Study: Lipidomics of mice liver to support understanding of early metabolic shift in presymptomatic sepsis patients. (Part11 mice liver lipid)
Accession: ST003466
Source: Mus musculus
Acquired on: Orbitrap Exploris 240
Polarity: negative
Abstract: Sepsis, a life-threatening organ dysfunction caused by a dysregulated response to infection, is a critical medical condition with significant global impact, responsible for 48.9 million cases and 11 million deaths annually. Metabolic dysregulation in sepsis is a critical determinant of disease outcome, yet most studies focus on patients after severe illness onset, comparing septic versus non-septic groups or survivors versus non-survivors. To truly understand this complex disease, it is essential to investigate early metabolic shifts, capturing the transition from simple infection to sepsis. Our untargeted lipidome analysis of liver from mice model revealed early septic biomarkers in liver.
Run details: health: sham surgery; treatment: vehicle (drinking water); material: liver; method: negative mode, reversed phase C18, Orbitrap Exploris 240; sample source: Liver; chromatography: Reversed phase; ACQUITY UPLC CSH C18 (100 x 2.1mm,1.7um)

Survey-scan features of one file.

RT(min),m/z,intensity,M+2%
2.16,504.152,7.3e4,-
2.16,514.832,7.3e4,-
2.16,356.923,7.3e4,-
2.16,201.071,7.1e4,-
2.16,740.125,7.1e4,-
2.16,949.437,7.0e4,-
2.16,485.156,6.8e4,-
2.17,223.028,3.0e5,-
2.17,320.886,2.0e5,-
2.17,604.150,1.8e5,-
2.17,638.834,1.7e5,-
2.17,203.087,1.6e5,-
2.17,293.179,8.5e4,-
2.17,289.938,8.0e4,-
2.17,524.849,8.0e4,-
2.17,491.359,7.9e4,-
2.17,450.844,6.9e4,-
2.18,452.139,1.0e5,-
2.20,477.141,2.0e5,35
2.20,458.128,1.9e5,-
2.20,249.978,1.3e5,-
2.20,513.118,1.3e5,-
2.20,537.268,8.6e4,-
2.20,246.852,7.5e4,-
2.20,248.849,7.1e4,-
2.20,703.473,7.0e4,-
2.21,521.082,2.8e5,27
2.21,494.105,2.3e5,12
2.21,517.241,1.8e5,-
2.21,489.246,1.8e5,-
2.21,515.114,1.0e5,-
2.21,217.866,8.7e4,-
2.21,433.190,8.3e4,-
2.21,563.149,7.7e4,-
2.22,515.190,2.4e5,-
2.22,465.207,2.1e5,-
2.22,432.161,1.9e5,-
2.22,557.059,1.7e5,65
2.22,635.076,1.5e5,-
2.22,464.074,1.1e5,-
2.22,437.212,9.4e4,-
2.22,474.104,8.1e4,-
2.22,274.960,6.8e4,-
2.23,637.050,2.2e5,27
2.23,466.071,1.3e5,-
2.23,403.158,1.2e5,-
2.23,422.132,7.7e4,-
2.24,591.118,7.3e4,-
2.25,671.099,1.9e5,52
2.25,271.007,9.4e4,-
2.25,785.092,6.8e4,-
2.26,787.067,1.6e5,51
2.26,254.957,1.2e5,-
2.28,653.081,9.7e4,29
2.32,215.868,1.4e5,-
2.34,627.067,4.3e5,38
2.34,608.987,3.5e5,66
2.34,645.072,3.4e5,-
2.34,590.063,3.1e5,-
2.34,591.137,3.0e5,-
2.34,645.992,2.2e5,-
2.34,593.097,2.1e5,-
2.34,594.014,1.5e5,-
2.34,551.011,1.4e5,-
2.34,621.092,1.4e5,-
2.34,635.001,1.2e5,-
2.34,305.917,9.4e4,-
2.35,524.111,4.4e5,37
2.35,533.118,2.9e5,-
2.35,203.074,2.3e5,-
2.35,619.016,2.2e5,-
2.35,544.038,2.1e5,-
2.35,583.985,1.6e5,-
2.35,646.992,1.5e5,-
2.35,227.492,1.2e5,-
2.35,647.990,1.1e5,-
2.35,706.821,9.3e4,-
2.35,634.000,9.2e4,-
2.35,532.121,9.0e4,-
2.35,212.911,8.5e4,-
2.35,518.833,8.5e4,-
2.35,508.815,8.2e4,-
2.35,514.832,7.1e4,-
2.36,201.071,2.0e5,-
2.36,417.071,1.2e5,-
2.36,418.072,8.1e4,-
2.36,546.132,7.7e4,-
2.37,398.132,2.7e5,33
2.37,737.094,1.1e5,-
2.37,805.081,1.1e5,-
2.37,539.149,1.0e5,-
2.37,675.124,8.3e4,-
2.38,491.190,3.8e5,-
2.38,441.207,2.6e5,-
2.38,389.076,1.9e5,-
2.38,444.068,1.7e5,-
2.38,279.233,1.7e5,-
2.38,424.156,1.5e5,-
2.38,450.103,1.4e5,-
2.38,421.139,1.4e5,-
2.38,413.212,1.1e5,-
2.38,567.087,8.9e4,-
2.38,607.136,7.4e4,-
2.38,239.949,7.3e4,-
2.38,410.898,6.9e4,-
2.39,671.099,1.8e5,-
2.39,717.105,1.4e5,-
2.41,785.092,8.1e4,-
2.41,642.015,8.0e4,-
2.42,651.103,4.4e5,34
2.42,595.095,1.7e5,26
2.42,787.067,9.2e4,-
2.42,631.985,9.0e4,-
2.42,633.983,7.4e4,-
2.43,494.325,8.0e4,-
2.52,419.180,2.0e5,-
2.53,204.974,1.9e5,-
2.53,217.865,9.2e4,-
2.59,607.059,1.3e5,29
2.59,254.957,1.1e5,-
2.69,341.049,3.3e5,-
2.70,257.819,1.1e5,-
2.75,207.837,2.4e5,-
2.75,205.840,2.2e5,-
2.75,229.921,7.6e4,-
2.78,419.180,2.0e5,-
2.78,200.859,8.4e4,-
2.78,225.799,7.1e4,-
2.79,219.845,3.8e5,-
2.79,221.842,2.5e5,-
2.79,651.103,1.4e5,45
2.79,596.393,7.0e4,-
2.80,502.138,7.0e4,77
2.81,255.822,1.4e5,-
2.81,252.997,1.2e5,-
2.85,209.834,8.2e4,-
2.88,232.764,1.3e5,-
2.89,768.791,7.8e4,-
2.90,757.025,4.0e5,95
2.90,769.996,3.6e5,-
2.90,738.101,3.4e5,53
2.90,732.023,1.6e5,-
2.90,767.053,1.6e5,54
2.90,320.886,1.4e5,-
2.90,782.036,1.3e5,-
2.90,554.870,1.1e5,-
2.90,492.831,6.9e4,-
2.91,699.124,4.1e5,46
2.91,203.087,3.8e5,-
2.91,697.127,3.3e5,-
2.91,794.031,3.2e5,84
2.91,698.128,2.4e5,-
2.91,682.156,1.9e5,-
2.91,203.074,1.9e5,-
2.91,681.156,1.9e5,-
2.91,715.094,1.7e5,-
2.91,804.058,1.6e5,-
2.91,739.174,1.5e5,-
2.91,201.071,1.5e5,-
2.91,783.038,1.4e5,-
2.91,742.052,1.3e5,-
2.91,768.131,1.3e5,-
2.91,322.887,1.2e5,-
2.91,700.804,1.1e5,-
2.91,227.495,1.1e5,-
2.91,241.057,1.0e5,-
2.91,234.761,8.9e4,-
2.91,755.041,8.2e4,-
2.91,255.770,7.6e4,-
2.91,706.759,7.4e4,-
2.91,390.873,7.2e4,-
2.92,1272.226,4.6e5,93
2.92,387.097,4.5e5,19
2.92,769.128,4.4e5,47
2.92,771.993,4.3e5,59
2.92,1308.204,4.3e5,-
2.92,741.135,3.2e5,45
2.92,780.033,1.5e5,-
2.92,781.036,1.5e5,-
2.92,240.059,1.4e5,-
2.92,456.862,1.4e5,-
2.92,881.084,1.3e5,-
2.92,793.001,1.0e5,-
2.92,817.152,9.1e4,-
2.92,689.138,9.1e4,-
2.92,767.154,8.7e4,-
2.92,566.834,7.0e4,-
2.94,793.109,4.6e5,57
2.94,294.885,2.0e5,-
2.94,430.860,9.5e4,-
2.95,798.025,7.5e4,-
2.99,518.143,1.7e5,79
2.99,935.357,8.2e4,-
2.99,711.071,7.0e4,-
3.00,445.275,2.4e5,-
3.00,492.194,2.0e5,31
3.00,523.252,8.5e4,-
3.00,505.172,8.3e4,-
3.01,595.101,3.1e5,42
3.01,502.223,9.1e4,-
3.01,393.277,7.5e4,-
3.01,509.236,7.3e4,-
3.02,384.161,4.1e5,4
3.02,467.190,3.4e5,-
3.02,374.132,2.7e5,32
3.02,356.166,2.0e5,-
3.02,417.207,1.7e5,-
3.02,421.226,1.4e5,-
3.02,594.396,1.2e5,-
3.02,476.086,9.9e4,65
3.02,397.138,9.6e4,-
3.02,255.233,8.8e4,-
3.02,308.907,7.5e4,-
3.02,703.476,7.4e4,-
3.02,677.424,7.2e4,-
3.02,400.156,7.2e4,-
3.03,416.074,3.7e5,87
3.03,426.103,1.1e5,60
3.05,420.068,1.1e5,-
3.06,215.868,8.8e4,-
3.07,205.840,1.1e5,-
3.07,255.822,8.8e4,-
3.08,204.974,1.0e5,-
3.08,257.819,9.8e4,-
3.08,254.957,8.7e4,-
3.09,299.002,3.5e5,-
3.09,502.138,9.2e4,-
3.09,271.007,7.7e4,-
3.11,223.028,2.5e5,-
3.11,595.101,1.7e5,33
3.11,545.272,1.4e5,-
3.11,655.068,7.9e4,-
3.11,656.160,7.4e4,-
3.12,313.078,3.4e5,-
3.12,239.060,1.7e5,-
3.12,745.119,1.4e5,46
3.12,297.047,7.4e4,-
3.12,612.316,7.0e4,-
3.13,523.252,4.1e5,-
3.13,339.200,4.0e5,-
3.13,297.153,3.2e5,-
3.13,603.228,2.0e5,-
3.13,772.454,1.9e5,-
3.13,377.273,1.6e5,-
3.13,305.215,1.4e5,-
3.13,858.463,1.3e5,-
3.13,491.359,1.3e5,-
3.13,841.489,1.2e5,-
3.13,204.957,8.4e4,-
3.13,508.281,8.3e4,-
3.13,762.425,8.2e4,-
3.13,638.198,6.9e4,-
3.13,1073.488,6.9e4,-
3.14,808.572,4.5e5,16
3.14,502.223,3.7e5,-
3.14,381.174,3.0e5,-
3.14,277.184,2.8e5,-
3.14,248.900,2.6e5,-
3.14,791.583,2.6e5,-
3.14,265.148,2.5e5,-
3.14,291.200,2.3e5,-
3.14,570.211,2.2e5,-
3.14,739.566,2.0e5,-
3.14,457.297,2.0e5,-
3.14,632.181,1.9e5,-
3.14,293.179,1.8e5,-
3.14,403.306,1.8e5,-
3.14,671.215,1.7e5,-
3.14,203.087,1.7e5,-
3.14,700.168,1.7e5,-
3.14,1005.499,1.6e5,-
3.14,843.489,1.4e5,-
3.14,519.186,1.4e5,-
3.14,535.181,1.4e5,-
3.14,281.249,1.3e5,-
3.14,309.174,1.3e5,-
3.14,857.462,1.3e5,-
3.14,343.994,1.3e5,-
3.14,840.489,1.3e5,-
3.14,226.966,1.2e5,-
3.14,609.151,1.2e5,-
3.14,316.887,1.1e5,-
3.14,517.186,1.1e5,-
3.14,487.322,1.1e5,-
3.14,807.575,1.1e5,-
3.14,677.139,1.0e5,-
3.14,529.184,1.0e5,69
3.14,532.182,1.0e5,-
3.14,356.923,9.6e4,-
3.14,533.181,9.0e4,-
3.14,768.156,8.8e4,-
3.14,1067.470,8.6e4,-
3.14,1081.904,8.4e4,-
3.14,353.200,8.4e4,-
3.14,384.875,8.1e4,-
3.14,513.187,7.8e4,-
3.14,518.186,7.7e4,-
3.14,807.095,7.1e4,-
3.16,859.458,1.7e5,84
3.16,759.539,1.3e5,-
3.16,671.097,1.3e5,54
3.16,255.233,1.2e5,-
3.16,446.845,1.1e5,-
3.16,514.832,9.3e4,-
3.16,516.186,8.3e4,-
3.16,443.223,7.8e4,-
3.16,461.116,7.5e4,-
3.16,308.935,7.0e4,-
3.16,739.109,6.9e4,-
3.17,581.140,4.6e5,42
3.17,235.926,1.4e5,-
3.17,373.045,1.3e5,-
3.17,440.223,8.1e4,-
3.18,641.107,4.2e5,45
3.18,522.136,2.8e5,-
3.18,505.172,2.3e5,34
3.18,486.159,2.0e5,-
3.18,541.148,2.0e5,-
3.18,249.978,1.5e5,-
3.18,207.976,1.2e5,-
3.18,480.170,1.2e5,-
3.18,231.932,1.1e5,-
3.18,543.145,1.1e5,-
3.18,410.176,8.9e4,-
3.18,239.949,7.5e4,-
3.18,560.181,7.3e4,-
3.19,545.272,1.5e5,-
3.19,517.277,1.4e5,-
3.19,465.247,7.8e4,-
3.20,494.245,1.9e5,-
3.20,346.018,1.9e5,-
3.20,757.076,8.3e4,-
3.21,502.138,9.5e4,-
3.22,665.136,4.1e5,30
3.23,647.109,3.1e5,-
3.23,682.097,2.5e5,-
3.23,674.129,9.5e4,-
3.24,521.083,4.3e5,35
3.24,681.096,3.4e5,-
3.24,582.141,2.1e5,-
3.24,683.094,1.8e5,-
3.24,611.133,1.3e5,65
3.24,700.021,1.0e5,-
3.24,675.128,7.4e4,-
3.24,702.019,6.9e4,-
3.25,663.994,3.1e5,19
3.25,649.130,2.5e5,-
3.25,623.109,2.3e5,77
3.25,701.084,1.9e5,38
3.25,575.107,1.6e5,-
3.25,598.130,1.5e5,35
3.25,607.136,1.3e5,-
3.25,449.080,1.1e5,-
3.25,720.011,1.0e5,89
3.25,608.137,9.9e4,-
3.25,203.082,9.1e4,-
3.25,494.106,8.9e4,-
3.25,861.338,8.8e4,-
3.25,201.071,8.6e4,-
3.25,313.054,7.5e4,-
3.25,676.027,7.1e4,-
3.26,693.035,1.5e5,44
3.26,719.090,1.3e5,-
3.26,683.006,1.2e5,-
3.26,668.033,1.2e5,-
3.26,664.082,1.1e5,-
3.26,685.004,9.3e4,-
3.26,203.074,9.0e4,-
3.28,368.889,7.3e4,-
3.30,228.960,1.3e5,-
3.30,762.534,1.1e5,-
3.31,219.845,3.2e5,-
3.31,252.997,1.3e5,-
3.31,257.819,1.1e5,-
3.31,254.957,1.0e5,-
3.31,261.892,7.5e4,-
3.32,221.842,2.3e5,-
3.41,492.109,8.1e4,-
3.42,621.111,1.3e5,38
3.44,204.974,1.5e5,-
3.44,734.019,8.9e4,-
3.44,744.047,8.7e4,-
3.45,746.024,2.5e5,66
3.45,611.133,1.7e5,50
3.45,647.108,1.5e5,73
3.45,735.997,1.5e5,99
3.45,674.128,1.2e5,48
3.45,756.054,8.6e4,-
3.45,739.992,7.3e4,-
3.56,681.078,2.2e5,37
3.59,200.859,7.3e4,-
3.61,621.111,1.4e5,35
3.68,255.822,1.0e5,-
3.69,341.049,3.4e5,-
3.69,205.840,2.1e5,-
3.69,207.837,2.0e5,-
3.69,200.859,1.4e5,-
3.69,209.834,7.1e4,-
3.71,848.008,2.8e5,-
3.72,933.489,3.4e5,-
